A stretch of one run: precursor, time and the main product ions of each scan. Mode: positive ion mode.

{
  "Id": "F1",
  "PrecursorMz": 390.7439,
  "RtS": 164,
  "mz": [70.064, 72.080, 86.095, 115.084, 129.099, 130.083, 147.109, 169.130, 185.160, 197.124, 198.119, 226.113, 227.115, 239.145, 240.129, 244.123, 257.155, 258.139, 275.165, 337.179, 372.216, 373.219],
  "I": [18, 15, 26, 28, 23, 10, 14, 49, 39, 14, 35, 60, 7, 10, 11, 9, 42, 63, 27, 23, 100, 18]
}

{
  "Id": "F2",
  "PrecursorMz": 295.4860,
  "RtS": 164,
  "mz": [70.064, 83.060, 84.043, 84.079, 86.095, 93.043, 103.052, 110.069, 111.071, 120.078, 121.081, 129.099, 139.047, 166.057, 176.114, 178.130, 181.056, 207.145, 209.087, 226.113, 235.114, 263.133],
  "I": [13, 5, 13, 26, 6, 5, 11, 100, 6, 52, 5, 59, 5, 7, 32, 5, 11, 5, 7, 17, 6, 7]
}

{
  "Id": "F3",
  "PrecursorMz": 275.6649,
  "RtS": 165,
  "mz": [70.064, 72.080, 84.080, 86.095, 91.053, 93.069, 103.052, 112.085, 115.084, 119.047, 120.078, 121.081, 129.099, 130.084, 136.072, 137.076, 147.111, 157.102, 180.097, 185.099, 197.125, 239.144],
  "I": [11, 2, 17, 2, 9, 3, 19, 6, 2, 7, 100, 5, 24, 2, 33, 2, 2, 2, 3, 7, 2, 17]
}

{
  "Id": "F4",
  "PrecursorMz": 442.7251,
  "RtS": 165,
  "mz": [70.065, 84.043, 84.079, 101.069, 110.069, 120.078, 129.099, 166.057, 176.114, 181.056, 198.083, 223.149, 226.077, 226.113, 231.118, 235.114, 244.123, 251.145, 263.133, 264.135, 337.143, 354.169],
  "I": [18, 17, 16, 11, 100, 13, 81, 15, 27, 18, 23, 11, 23, 23, 13, 14, 12, 14, 97, 15, 14, 21]
}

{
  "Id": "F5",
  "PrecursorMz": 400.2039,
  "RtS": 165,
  "mz": [84.079, 86.096, 110.069, 111.071, 120.078, 129.099, 136.072, 162.097, 166.057, 166.083, 169.101, 207.119, 211.114, 217.103, 228.140, 235.113, 286.158, 300.154, 337.201, 348.172, 354.162, 365.196],
  "I": [8, 9, 100, 8, 49, 19, 11, 10, 15, 21, 10, 69, 61, 10, 43, 44, 38, 14, 16, 9, 8, 33]
}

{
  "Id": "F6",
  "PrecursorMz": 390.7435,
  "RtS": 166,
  "mz": [70.064, 72.080, 86.095, 115.084, 129.099, 130.083, 147.109, 169.129, 185.160, 197.124, 198.119, 226.113, 239.144, 240.128, 244.123, 257.154, 258.139, 259.141, 275.165, 337.179, 372.215, 373.218],
  "I": [22, 17, 31, 34, 29, 11, 15, 56, 42, 15, 36, 60, 10, 13, 9, 43, 62, 9, 28, 23, 100, 18]
}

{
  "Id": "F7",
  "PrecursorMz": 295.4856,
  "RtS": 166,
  "mz": [70.064, 83.059, 84.043, 84.079, 86.095, 93.042, 103.051, 110.069, 111.071, 120.077, 121.080, 129.099, 130.100, 139.046, 166.057, 176.114, 181.028, 181.055, 196.050, 209.087, 226.113, 263.133],
  "I": [13, 6, 15, 32, 7, 6, 11, 100, 6, 51, 8, 65, 5, 6, 7, 23, 6, 10, 8, 7, 13, 6]
}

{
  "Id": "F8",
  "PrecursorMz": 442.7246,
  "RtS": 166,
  "mz": [70.064, 84.043, 84.080, 86.096, 110.069, 115.084, 120.078, 129.099, 136.073, 166.057, 176.113, 207.116, 213.118, 226.114, 226.149, 227.104, 231.118, 235.113, 251.146, 263.132, 354.167, 357.214],
  "I": [29, 26, 23, 20, 88, 17, 17, 100, 41, 15, 20, 12, 18, 16, 20, 16, 39, 15, 20, 56, 17, 19]
}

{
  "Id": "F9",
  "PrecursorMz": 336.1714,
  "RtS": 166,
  "mz": [70.064, 84.079, 86.095, 91.052, 110.068, 112.084, 119.046, 120.078, 123.041, 129.099, 136.072, 137.075, 147.040, 157.104, 165.051, 182.077, 188.102, 233.122, 275.143, 292.169, 293.171, 320.165],
  "I": [9, 7, 8, 6, 6, 16, 16, 13, 14, 14, 100, 10, 7, 20, 28, 16, 9, 20, 28, 37, 7, 15]
}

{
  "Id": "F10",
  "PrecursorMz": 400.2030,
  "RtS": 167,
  "mz": [70.065, 84.043, 84.079, 110.069, 120.077, 129.099, 130.062, 136.072, 155.088, 159.087, 173.124, 181.093, 207.118, 211.114, 221.097, 226.150, 228.139, 231.120, 244.160, 249.092, 284.131, 355.188],
  "I": [16, 16, 40, 89, 29, 100, 21, 77, 15, 21, 29, 17, 21, 23, 22, 15, 17, 21, 17, 27, 17, 15]
}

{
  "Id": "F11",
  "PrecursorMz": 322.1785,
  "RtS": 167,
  "mz": [70.064, 83.059, 103.052, 110.068, 111.071, 112.084, 116.067, 120.077, 121.080, 158.088, 162.098, 166.057, 166.080, 175.114, 207.118, 217.102, 235.112, 246.106, 262.147, 263.132, 305.153, 322.178],
  "I": [12, 5, 9, 100, 5, 14, 5, 61, 5, 6, 9, 10, 8, 32, 29, 13, 40, 6, 5, 8, 17, 22]
}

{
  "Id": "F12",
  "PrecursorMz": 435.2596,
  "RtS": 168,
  "mz": [86.095, 112.084, 115.084, 120.077, 131.114, 156.108, 158.088, 175.114, 185.098, 211.138, 253.159, 254.162, 262.148, 263.132, 270.185, 271.170, 288.195, 289.198, 305.152, 306.156, 322.179, 435.260],
  "I": [12, 6, 8, 4, 5, 5, 5, 23, 10, 5, 38, 6, 4, 7, 9, 8, 100, 16, 33, 6, 8, 76]
}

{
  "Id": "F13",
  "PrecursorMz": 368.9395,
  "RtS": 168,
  "mz": [70.065, 84.043, 84.079, 104.049, 110.069, 120.078, 129.098, 130.060, 130.100, 132.077, 136.072, 144.076, 155.085, 159.087, 160.089, 162.051, 170.055, 226.148, 231.116, 244.159, 266.154, 310.170],
  "I": [20, 15, 28, 15, 31, 34, 100, 17, 11, 23, 19, 30, 9, 81, 13, 12, 14, 10, 19, 9, 12, 12]
}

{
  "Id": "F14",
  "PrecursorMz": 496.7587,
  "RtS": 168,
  "mz": [84.043, 86.094, 101.068, 102.053, 110.068, 129.062, 129.098, 132.098, 136.072, 173.124, 197.123, 215.133, 240.091, 242.143, 243.127, 244.158, 249.092, 256.137, 258.102, 260.154, 284.131, 371.180],
  "I": [25, 46, 29, 22, 28, 32, 38, 38, 45, 39, 54, 53, 24, 98, 100, 18, 13, 18, 12, 14, 22, 12]
}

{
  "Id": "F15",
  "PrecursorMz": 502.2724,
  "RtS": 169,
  "mz": [84.042, 86.094, 101.068, 102.052, 129.062, 132.098, 147.072, 173.123, 197.122, 212.096, 215.132, 216.135, 225.117, 240.090, 242.143, 243.127, 244.130, 258.100, 260.152, 354.156, 371.181, 372.168],
  "I": [15, 27, 19, 16, 17, 27, 9, 7, 39, 7, 50, 6, 5, 24, 86, 100, 14, 11, 25, 10, 14, 8]
}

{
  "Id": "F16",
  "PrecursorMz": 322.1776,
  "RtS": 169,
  "mz": [70.064, 84.078, 86.094, 93.041, 103.050, 104.052, 110.068, 112.083, 120.077, 121.079, 129.098, 158.086, 162.098, 166.054, 166.080, 175.114, 207.116, 217.102, 235.111, 262.145, 305.151, 322.178],
  "I": [19, 7, 8, 5, 12, 6, 100, 18, 97, 10, 23, 7, 12, 10, 9, 39, 22, 13, 35, 5, 15, 23]
}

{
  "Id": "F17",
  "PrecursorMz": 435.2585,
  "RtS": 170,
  "mz": [86.095, 112.083, 115.083, 120.077, 129.098, 131.114, 156.108, 158.087, 175.113, 185.097, 211.138, 253.158, 254.161, 263.131, 270.183, 271.171, 288.194, 289.197, 305.152, 306.155, 322.178, 435.258],
  "I": [15, 7, 8, 8, 8, 5, 6, 8, 26, 10, 6, 37, 6, 8, 9, 7, 100, 15, 31, 6, 8, 65]
}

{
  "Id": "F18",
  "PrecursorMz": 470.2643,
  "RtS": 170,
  "mz": [70.064, 84.042, 86.094, 102.052, 110.068, 115.083, 129.098, 132.098, 155.087, 183.143, 226.112, 231.117, 246.156, 251.148, 254.153, 266.117, 271.179, 308.678, 365.218, 382.245, 422.251, 431.914],
  "I": [23, 26, 25, 16, 74, 26, 22, 25, 18, 24, 27, 100, 25, 35, 19, 18, 19, 16, 25, 21, 22, 18]
}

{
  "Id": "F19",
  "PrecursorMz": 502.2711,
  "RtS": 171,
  "mz": [84.042, 86.094, 101.068, 102.052, 129.061, 132.097, 147.071, 173.123, 197.122, 201.117, 212.096, 215.132, 216.135, 240.089, 242.142, 243.126, 244.129, 258.100, 260.152, 354.155, 371.180, 372.166],
  "I": [12, 28, 21, 17, 19, 28, 10, 14, 44, 7, 7, 52, 7, 24, 89, 100, 14, 11, 23, 11, 13, 7]
}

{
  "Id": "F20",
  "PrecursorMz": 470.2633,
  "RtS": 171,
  "mz": [70.064, 84.042, 86.094, 102.051, 110.067, 115.083, 129.098, 132.097, 136.071, 183.143, 226.111, 231.116, 246.155, 251.147, 254.152, 266.115, 271.178, 308.676, 365.218, 382.243, 422.249, 431.915],
  "I": [22, 28, 25, 18, 79, 26, 31, 33, 21, 21, 27, 100, 23, 34, 21, 18, 18, 17, 22, 21, 21, 20]
}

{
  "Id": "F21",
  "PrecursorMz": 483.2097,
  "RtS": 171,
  "mz": [84.079, 86.094, 104.049, 127.082, 129.098, 130.101, 136.071, 175.084, 201.116, 217.075, 226.147, 230.142, 233.121, 240.125, 245.068, 256.156, 257.152, 260.098, 261.082, 261.114, 376.107, 406.200],
  "I": [18, 8, 12, 56, 100, 7, 13, 40, 6, 7, 8, 7, 11, 6, 13, 6, 9, 7, 9, 13, 6, 8]
}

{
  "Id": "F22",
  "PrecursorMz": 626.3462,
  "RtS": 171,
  "mz": [110.068, 129.098, 132.097, 226.110, 228.127, 231.116, 231.163, 258.099, 302.125, 355.150, 431.915, 488.786, 506.615, 519.297, 549.627, 549.961, 550.296, 582.649, 582.983, 590.327, 623.011, 626.341],
  "I": [44, 29, 36, 70, 32, 41, 41, 36, 73, 61, 32, 32, 35, 77, 100, 94, 41, 28, 33, 33, 97, 64]
}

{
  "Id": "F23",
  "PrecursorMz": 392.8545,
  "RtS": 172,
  "mz": [70.064, 84.042, 84.078, 86.094, 102.052, 110.068, 112.083, 129.098, 132.097, 136.071, 197.122, 199.101, 226.147, 241.121, 243.126, 258.147, 266.152, 269.115, 286.141, 310.166, 371.228, 377.181],
  "I": [23, 32, 22, 34, 33, 100, 23, 88, 37, 21, 28, 20, 26, 96, 23, 48, 19, 35, 86, 24, 79, 21]
}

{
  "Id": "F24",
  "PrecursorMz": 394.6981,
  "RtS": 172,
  "mz": [70.064, 84.042, 84.079, 86.094, 102.052, 110.068, 112.083, 129.098, 132.097, 157.103, 197.122, 199.101, 226.147, 227.095, 241.121, 243.126, 258.147, 269.115, 286.141, 310.166, 371.228, 372.231],
  "I": [18, 33, 18, 38, 34, 81, 26, 67, 41, 18, 29, 22, 17, 20, 100, 25, 50, 40, 90, 19, 84, 17]
}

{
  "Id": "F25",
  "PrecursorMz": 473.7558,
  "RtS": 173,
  "mz": [84.079, 86.094, 91.052, 119.045, 129.098, 132.098, 136.071, 137.074, 146.087, 147.039, 169.128, 181.091, 197.122, 202.079, 203.132, 239.106, 239.142, 240.091, 240.126, 268.158, 292.119, 399.247],
  "I": [3, 4, 3, 7, 22, 10, 100, 10, 3, 8, 20, 19, 13, 3, 7, 4, 10, 3, 12, 8, 8, 8]
}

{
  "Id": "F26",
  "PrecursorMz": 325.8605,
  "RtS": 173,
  "mz": [70.064, 84.078, 86.095, 110.068, 116.067, 119.046, 129.098, 130.099, 136.070, 137.075, 142.093, 158.087, 175.113, 210.153, 212.133, 230.142, 233.121, 235.136, 253.156, 256.157, 257.154, 274.178],
  "I": [21, 28, 14, 7, 8, 8, 100, 11, 81, 8, 7, 11, 34, 8, 7, 19, 13, 13, 10, 15, 10, 18]
}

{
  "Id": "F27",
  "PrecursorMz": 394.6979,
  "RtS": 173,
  "mz": [70.064, 84.042, 84.078, 86.094, 102.052, 110.068, 112.083, 129.098, 132.097, 136.071, 157.103, 197.122, 199.101, 226.147, 227.095, 241.121, 243.125, 258.147, 269.115, 286.141, 310.165, 371.228],
  "I": [18, 36, 20, 42, 36, 77, 30, 65, 38, 23, 19, 26, 23, 17, 18, 100, 24, 54, 35, 83, 15, 77]
}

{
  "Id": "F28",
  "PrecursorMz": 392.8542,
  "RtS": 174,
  "mz": [70.064, 84.042, 84.078, 86.094, 102.052, 110.067, 112.083, 120.077, 129.098, 132.097, 136.071, 197.121, 199.101, 226.147, 241.121, 243.126, 258.147, 269.115, 286.141, 310.166, 371.228, 377.180],
  "I": [22, 31, 23, 36, 30, 100, 25, 18, 82, 38, 25, 27, 24, 24, 98, 19, 47, 35, 81, 18, 72, 17]
}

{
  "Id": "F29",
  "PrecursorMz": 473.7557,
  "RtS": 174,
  "mz": [84.043, 86.094, 110.067, 119.045, 129.098, 130.045, 132.098, 136.071, 137.074, 169.128, 173.123, 181.090, 197.122, 216.126, 226.112, 239.142, 240.126, 257.152, 258.136, 268.158, 372.212, 399.246],
  "I": [9, 12, 10, 8, 40, 9, 13, 100, 10, 24, 29, 18, 12, 8, 13, 11, 14, 8, 8, 9, 23, 8]
}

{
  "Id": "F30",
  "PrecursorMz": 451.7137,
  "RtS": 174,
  "mz": [84.042, 84.079, 101.068, 104.050, 110.067, 118.083, 127.082, 129.098, 155.077, 173.087, 173.122, 175.083, 183.106, 200.133, 201.117, 226.147, 228.126, 231.116, 266.151, 310.165, 329.171, 407.214],
  "I": [17, 21, 17, 26, 28, 15, 19, 100, 27, 17, 58, 22, 17, 22, 22, 50, 17, 26, 21, 23, 34, 21]
}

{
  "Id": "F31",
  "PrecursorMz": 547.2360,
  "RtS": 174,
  "mz": [84.078, 104.049, 110.067, 129.098, 136.070, 154.092, 155.077, 157.092, 172.104, 182.084, 185.085, 216.126, 226.146, 231.116, 233.120, 245.066, 260.097, 261.082, 310.162, 314.122, 376.104, 406.197],
  "I": [14, 12, 9, 100, 11, 8, 16, 15, 12, 11, 19, 9, 22, 8, 8, 8, 11, 12, 8, 20, 10, 9]
}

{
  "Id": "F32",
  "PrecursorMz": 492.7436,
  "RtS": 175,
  "mz": [70.064, 72.079, 86.094, 112.083, 136.071, 157.092, 165.048, 182.075, 185.086, 185.158, 202.112, 213.152, 227.106, 244.131, 269.104, 275.140, 340.186, 357.212, 366.153, 379.195, 407.190, 456.277],
  "I": [14, 29, 35, 16, 71, 24, 22, 23, 28, 66, 13, 16, 100, 43, 20, 16, 18, 38, 49, 17, 12, 30]
}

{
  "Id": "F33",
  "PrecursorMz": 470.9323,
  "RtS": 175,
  "mz": [70.064, 84.078, 86.094, 105.062, 115.083, 129.098, 147.107, 169.127, 173.122, 174.125, 198.117, 201.116, 216.090, 216.126, 226.110, 257.152, 258.136, 275.162, 303.119, 337.175, 372.211, 373.214],
  "I": [8, 8, 23, 11, 13, 45, 8, 12, 100, 11, 21, 16, 23, 22, 37, 18, 27, 15, 9, 14, 73, 16]
}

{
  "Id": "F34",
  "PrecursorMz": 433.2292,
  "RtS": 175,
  "mz": [70.064, 72.079, 103.051, 116.066, 117.070, 120.076, 121.079, 129.097, 143.112, 171.106, 187.101, 188.103, 189.081, 219.141, 220.145, 247.135, 248.138, 296.150, 318.171],
  "I": [2, 4, 1, 57, 3, 100, 10, 2, 2, 2, 44, 4, 1, 91, 14, 38, 6, 1, 4]
}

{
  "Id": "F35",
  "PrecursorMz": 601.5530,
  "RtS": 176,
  "mz": [70.064, 84.078, 110.068, 129.097, 130.100, 136.071, 157.091, 165.050, 182.074, 216.127, 217.127, 226.147, 227.149, 231.116, 266.152, 297.181, 310.166, 315.191, 407.215, 408.218, 471.274, 601.555],
  "I": [4, 8, 7, 100, 7, 7, 8, 4, 4, 18, 7, 36, 5, 7, 7, 5, 10, 5, 15, 4, 5, 6]
}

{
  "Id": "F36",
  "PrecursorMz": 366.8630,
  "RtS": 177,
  "mz": [70.063, 84.078, 86.094, 125.066, 127.082, 129.097, 130.061, 130.081, 147.107, 159.086, 181.091, 187.079, 208.099, 226.145, 244.157, 256.135, 257.139, 272.166, 284.129, 285.132, 354.201, 355.185],
  "I": [14, 36, 8, 31, 23, 100, 20, 10, 17, 51, 14, 9, 9, 8, 33, 56, 9, 20, 52, 9, 15, 24]
}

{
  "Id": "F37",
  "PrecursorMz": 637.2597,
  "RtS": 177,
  "mz": [70.064, 141.097, 157.091, 166.080, 169.091, 171.070, 185.085, 189.080, 217.074, 218.077, 253.109, 254.112, 256.119, 288.108, 312.108, 332.148, 350.158, 351.161, 385.158, 421.193, 422.195, 637.259],
  "I": [5, 5, 16, 5, 6, 4, 33, 11, 42, 4, 26, 4, 4, 16, 6, 6, 100, 21, 4, 14, 4, 5]
}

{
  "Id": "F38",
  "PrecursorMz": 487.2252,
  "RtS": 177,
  "mz": [91.051, 115.082, 119.045, 120.076, 129.097, 136.070, 137.074, 147.038, 165.048, 181.090, 182.075, 198.117, 226.110, 239.141, 240.126, 247.098, 292.118, 293.104, 387.188, 390.152, 404.214, 407.178],
  "I": [4, 4, 9, 5, 12, 100, 11, 10, 6, 14, 7, 5, 12, 6, 7, 4, 13, 7, 4, 13, 6, 13]
}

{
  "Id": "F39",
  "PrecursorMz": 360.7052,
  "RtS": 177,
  "mz": [70.063, 84.078, 86.094, 129.097, 130.100, 136.070, 165.048, 181.127, 182.074, 183.143, 185.158, 197.158, 210.152, 212.131, 230.142, 254.141, 256.156, 270.171, 279.123, 294.171, 311.196, 329.206],
  "I": [17, 16, 8, 100, 7, 24, 10, 8, 6, 7, 5, 5, 12, 9, 38, 11, 21, 9, 16, 6, 13, 27]
}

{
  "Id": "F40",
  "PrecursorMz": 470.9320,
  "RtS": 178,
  "mz": [70.063, 84.042, 84.078, 86.094, 110.068, 115.082, 129.097, 132.097, 136.070, 169.128, 173.122, 174.125, 187.101, 198.116, 216.091, 216.125, 226.109, 231.115, 257.150, 258.134, 337.174, 372.210],
  "I": [23, 19, 21, 42, 33, 22, 82, 19, 28, 20, 100, 17, 24, 27, 27, 32, 44, 42, 21, 29, 17, 56]
}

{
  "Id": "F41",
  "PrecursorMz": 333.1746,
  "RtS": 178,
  "mz": [70.063, 84.042, 84.078, 86.094, 110.067, 120.076, 129.097, 154.091, 166.055, 176.111, 181.053, 198.080, 207.141, 209.084, 221.131, 223.147, 226.074, 226.110, 235.109, 244.120, 251.140, 263.129],
  "I": [18, 17, 21, 27, 100, 20, 68, 6, 11, 39, 16, 15, 6, 9, 6, 6, 11, 20, 8, 8, 8, 32]
}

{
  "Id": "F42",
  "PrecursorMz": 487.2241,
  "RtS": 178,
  "mz": [91.051, 115.082, 119.045, 120.076, 129.097, 136.070, 137.073, 147.038, 165.048, 181.090, 182.074, 198.116, 226.110, 239.141, 240.126, 292.118, 293.104, 369.179, 387.188, 390.151, 404.214, 407.177],
  "I": [4, 4, 9, 6, 13, 100, 10, 11, 5, 14, 6, 5, 12, 6, 7, 13, 7, 4, 4, 12, 6, 12]
}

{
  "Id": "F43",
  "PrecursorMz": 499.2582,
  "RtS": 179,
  "mz": [70.063, 86.094, 110.067, 129.097, 131.113, 226.110, 235.110, 242.140, 243.125, 244.120, 251.141, 263.129, 264.132, 339.189, 354.163, 364.162, 382.172, 400.183, 434.207, 466.259, 467.248, 494.253],
  "I": [11, 39, 54, 45, 32, 17, 18, 13, 13, 23, 13, 100, 20, 13, 13, 11, 16, 17, 14, 19, 11, 21]
}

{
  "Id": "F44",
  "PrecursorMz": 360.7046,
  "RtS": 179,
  "mz": [70.064, 84.079, 86.094, 120.076, 129.097, 136.070, 165.048, 166.080, 181.129, 183.142, 210.152, 212.083, 212.130, 229.146, 230.142, 254.138, 256.156, 270.171, 279.123, 311.197, 329.206, 330.209],
  "I": [20, 14, 16, 8, 100, 26, 10, 6, 8, 7, 11, 9, 7, 15, 32, 9, 18, 7, 11, 9, 21, 6]
}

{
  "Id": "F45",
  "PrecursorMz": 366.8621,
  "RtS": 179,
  "mz": [70.064, 84.078, 86.093, 110.066, 120.076, 125.066, 127.081, 129.097, 130.060, 130.082, 136.070, 147.108, 159.085, 179.062, 196.090, 226.146, 244.157, 253.109, 256.134, 272.163, 284.127, 355.183],
  "I": [22, 61, 23, 20, 24, 28, 22, 100, 23, 18, 50, 16, 40, 16, 30, 18, 33, 15, 36, 19, 52, 27]
}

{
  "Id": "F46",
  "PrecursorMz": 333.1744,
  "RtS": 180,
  "mz": [70.064, 84.042, 84.078, 86.094, 110.067, 120.076, 129.097, 130.100, 136.070, 166.055, 176.111, 178.127, 181.054, 198.079, 209.083, 224.166, 226.073, 226.110, 235.110, 244.119, 251.141, 263.128],
  "I": [21, 19, 26, 28, 100, 25, 77, 7, 11, 10, 34, 6, 14, 13, 9, 6, 10, 15, 7, 7, 6, 23]
}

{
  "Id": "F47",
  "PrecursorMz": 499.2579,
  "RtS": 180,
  "mz": [70.063, 84.078, 86.093, 110.067, 129.097, 131.112, 176.111, 226.110, 235.109, 242.141, 244.120, 251.139, 263.129, 264.132, 339.187, 354.164, 382.173, 400.184, 434.206, 466.259, 468.232, 494.252],
  "I": [17, 14, 47, 64, 70, 34, 14, 24, 19, 15, 27, 13, 100, 18, 13, 15, 20, 15, 14, 20, 14, 21]
}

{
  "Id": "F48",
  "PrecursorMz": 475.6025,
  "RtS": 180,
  "mz": [84.078, 86.093, 105.062, 115.082, 129.097, 144.096, 161.121, 169.127, 173.121, 174.124, 198.116, 201.115, 216.089, 216.126, 226.110, 271.166, 272.151, 289.176, 303.119, 351.189, 386.225, 387.228],
  "I": [9, 21, 10, 12, 48, 15, 12, 14, 100, 9, 25, 15, 24, 24, 37, 21, 34, 13, 9, 17, 65, 14]
}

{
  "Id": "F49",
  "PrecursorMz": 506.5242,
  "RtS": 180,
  "mz": [70.064, 84.078, 86.094, 115.082, 129.097, 130.044, 136.070, 148.055, 169.127, 175.111, 198.116, 213.115, 216.089, 216.126, 226.110, 233.119, 240.125, 253.155, 286.140, 383.190, 400.215, 425.235],
  "I": [29, 22, 25, 27, 100, 14, 22, 16, 16, 23, 30, 35, 26, 29, 54, 15, 13, 26, 14, 31, 61, 17]
}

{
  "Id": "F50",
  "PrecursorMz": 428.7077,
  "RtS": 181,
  "mz": [70.064, 86.094, 118.082, 120.076, 129.097, 157.091, 173.121, 185.085, 195.104, 197.120, 199.099, 201.114, 219.126, 227.094, 247.100, 282.134, 315.153, 324.142, 340.174, 383.177, 409.228, 411.171],
  "I": [23, 17, 11, 9, 12, 100, 9, 47, 14, 9, 53, 11, 14, 66, 15, 17, 12, 30, 15, 9, 10, 25]
}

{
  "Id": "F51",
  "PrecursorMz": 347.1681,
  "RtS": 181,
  "mz": [70.064, 84.078, 86.094, 103.051, 104.050, 120.076, 121.079, 129.097, 130.100, 136.070, 147.107, 181.127, 195.105, 213.115, 215.113, 226.146, 240.125, 241.111, 258.135, 293.139, 301.176, 310.164],
  "I": [15, 47, 6, 7, 6, 84, 8, 100, 7, 6, 4, 11, 4, 6, 4, 11, 25, 6, 11, 6, 17, 15]
}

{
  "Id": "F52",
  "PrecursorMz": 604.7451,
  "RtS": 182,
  "mz": [84.078, 104.049, 129.097, 133.055, 175.083, 203.078, 209.047, 216.091, 216.127, 226.147, 227.058, 244.083, 245.071, 260.097, 261.080, 270.097, 278.107, 298.093, 315.118, 376.102, 406.197, 447.137],
  "I": [11, 11, 100, 70, 16, 13, 9, 16, 11, 15, 29, 93, 15, 15, 22, 10, 12, 12, 37, 29, 22, 18]
}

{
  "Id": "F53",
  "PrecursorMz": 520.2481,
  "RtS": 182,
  "mz": [70.064, 84.042, 84.078, 120.077, 129.097, 130.045, 130.101, 136.070, 147.071, 181.126, 215.130, 217.125, 226.146, 240.125, 241.110, 245.119, 310.164, 371.161, 372.146, 389.170, 407.214, 408.215],
  "I": [10, 10, 33, 19, 100, 15, 10, 23, 9, 8, 12, 27, 58, 13, 10, 18, 21, 10, 8, 16, 33, 8]
}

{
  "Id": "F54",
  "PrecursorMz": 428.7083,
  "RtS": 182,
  "mz": [70.063, 86.094, 120.077, 127.082, 129.097, 130.045, 141.097, 148.055, 155.076, 157.091, 169.090, 185.085, 186.117, 199.100, 227.094, 256.120, 282.134, 284.114, 324.145, 369.200, 397.194, 411.172],
  "I": [31, 17, 38, 23, 30, 18, 25, 27, 66, 100, 19, 56, 57, 53, 79, 21, 19, 91, 29, 19, 22, 25]
}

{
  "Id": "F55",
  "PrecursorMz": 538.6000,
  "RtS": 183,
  "mz": [70.064, 84.042, 84.078, 101.067, 129.097, 136.070, 183.142, 200.095, 200.131, 201.080, 218.105, 233.119, 261.114, 271.202, 281.186, 282.172, 299.197, 396.246, 480.202, 497.228, 528.265, 528.766],
  "I": [22, 28, 45, 25, 100, 66, 48, 74, 30, 75, 23, 42, 20, 24, 44, 21, 92, 33, 36, 44, 46, 29]
}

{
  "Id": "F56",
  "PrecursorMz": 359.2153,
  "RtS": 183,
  "mz": [86.094, 87.053, 98.020, 110.020, 113.103, 132.097, 138.086, 141.097, 155.112, 156.115, 166.079, 171.106, 183.105, 184.108, 200.132, 201.135, 228.149, 245.176, 255.160, 279.160, 283.155, 325.165],
  "I": [48, 6, 6, 8, 9, 19, 18, 51, 81, 5, 15, 8, 48, 4, 100, 8, 5, 6, 5, 5, 5, 9]
}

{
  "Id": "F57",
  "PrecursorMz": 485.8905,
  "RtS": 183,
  "mz": [70.063, 84.042, 84.078, 86.094, 101.067, 129.097, 130.045, 136.070, 141.096, 147.070, 155.075, 165.048, 169.090, 182.074, 200.132, 215.130, 240.125, 260.150, 272.150, 373.161, 375.700, 439.729],
  "I": [9, 11, 21, 19, 8, 100, 44, 55, 10, 38, 10, 20, 12, 23, 8, 18, 21, 7, 11, 8, 8, 14]
}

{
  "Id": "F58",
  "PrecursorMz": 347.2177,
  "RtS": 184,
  "mz": [70.063, 84.042, 84.078, 86.094, 112.082, 115.082, 120.076, 129.097, 130.100, 132.096, 136.070, 138.122, 183.142, 185.096, 193.126, 197.121, 210.152, 211.137, 225.162, 253.156, 254.158, 270.183],
  "I": [15, 13, 51, 26, 7, 13, 9, 100, 7, 9, 43, 9, 9, 14, 11, 6, 8, 10, 23, 76, 11, 20]
}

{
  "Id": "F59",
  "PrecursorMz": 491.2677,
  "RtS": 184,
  "mz": [70.063, 72.078, 86.093, 102.051, 120.075, 129.097, 136.071, 166.079, 181.090, 185.156, 187.099, 201.115, 202.119, 209.084, 217.125, 227.093, 229.109, 263.129, 264.132, 279.124, 280.124, 382.686],
  "I": [14, 4, 4, 4, 4, 7, 4, 6, 5, 6, 7, 16, 3, 5, 3, 2, 8, 100, 17, 27, 6, 4]
}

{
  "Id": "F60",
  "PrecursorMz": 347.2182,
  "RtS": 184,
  "mz": [70.064, 84.042, 84.078, 86.094, 112.083, 115.082, 129.097, 130.100, 132.097, 136.070, 138.122, 183.143, 185.096, 193.127, 197.121, 210.152, 211.136, 225.162, 253.156, 254.158, 257.119, 270.182],
  "I": [17, 16, 52, 29, 11, 13, 100, 7, 12, 47, 9, 10, 14, 11, 7, 8, 10, 22, 79, 12, 6, 26]
}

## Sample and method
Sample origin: Mus musculus
Acquired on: impact
Sample: method: C18 RP-UHPLC, Bruker Maxis Impact, positive mode LC-MS/MS
Accession: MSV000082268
